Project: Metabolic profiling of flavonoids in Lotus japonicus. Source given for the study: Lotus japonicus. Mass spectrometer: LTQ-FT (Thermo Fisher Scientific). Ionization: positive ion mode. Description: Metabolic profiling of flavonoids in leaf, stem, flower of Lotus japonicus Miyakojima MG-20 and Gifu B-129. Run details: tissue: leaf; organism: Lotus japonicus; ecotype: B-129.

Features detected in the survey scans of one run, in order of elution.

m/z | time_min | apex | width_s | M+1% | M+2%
629.1845 | 38.91 | 1.8e5 | 20 | 31 | -
580.0977 | 38.91 | 1.2e5 | 16 | 53 | -
720.1271 | 38.91 | 4.0e4 | 12 | 76 | -
235.1805 | 38.91 | 3.9e4 | 88 | - | -
536.2342 | 39.00 | 1.9e5 | 28 | 23 | -
541.1897 | 39.00 | 1.7e5 | 32 | 22 | -
519.2077 | 39.00 | 1.6e5 | 28 | 25 | -
853.2770 | 39.06 | 1.3e5 | 19 | 46 | -
875.2588 | 39.06 | 4.9e4 | 16 | 37 | -
635.2554 | 39.11 | 1.4e5 | 19 | 34 | -
670.2924 | 39.11 | 1.4e5 | 19 | 32 | -
675.2476 | 39.11 | 6.1e4 | 16 | 27 | -
652.2820 | 39.15 | 2.0e5 | 19 | 30 | -
657.2373 | 39.15 | 1.1e5 | 19 | 32 | -
667.2983 | 39.27 | 1.7e5 | 18 | 39 | -
689.2803 | 39.27 | 7.8e4 | 18 | 40 | -
440.0687 | 39.27 | 3.4e4 | 28 | 47 | -
304.6410 | 39.27 | 3.4e4 | 251 | 24 | -
580.0981 | 39.33 | 1.3e5 | 22 | 57 | -
879.1304 | 39.33 | 1.2e5 | 26 | 40 | -
609.2685 | 39.33 | 6.1e4 | 340 | - | -
583.1066 | 39.33 | 4.0e4 | 22 | - | -
720.1275 | 39.33 | 3.7e4 | 22 | - | -
711.1778 | 39.39 | 7.1e4 | 19 | 34 | -
536.2642 | 39.39 | 6.9e4 | 19 | 20 | -
599.0716 | 39.39 | 4.0e4 | 32 | 37 | -
1253.6188 | 39.45 | 4.9e4 | 19 | 52 | -
746.3089 | 39.58 | 5.4e4 | 19 | - | -
877.2750 | 39.58 | 3.4e4 | 19 | 38 | -
271.1880 | 39.64 | 6.5e4 | 49 | 11 | -
855.2932 | 39.64 | 6.4e4 | 15 | 46 | -
266.2326 | 39.64 | 5.6e4 | 59 | - | -
751.2642 | 39.64 | 3.3e4 | 15 | - | -
849.3020 | 39.77 | 5.2e4 | 15 | - | -
534.2486 | 40.01 | 8.1e4 | 37 | 27 | -
1009.5203 | 40.01 | 7.6e4 | 19 | 84 | -
388.1606 | 40.08 | 3.9e4 | 19 | - | -
848.2986 | 40.14 | 1.2e5 | 19 | - | -
997.3135 | 40.14 | 5.7e4 | 30 | 50 | -
853.2540 | 40.14 | 5.6e4 | 22 | 54 | -
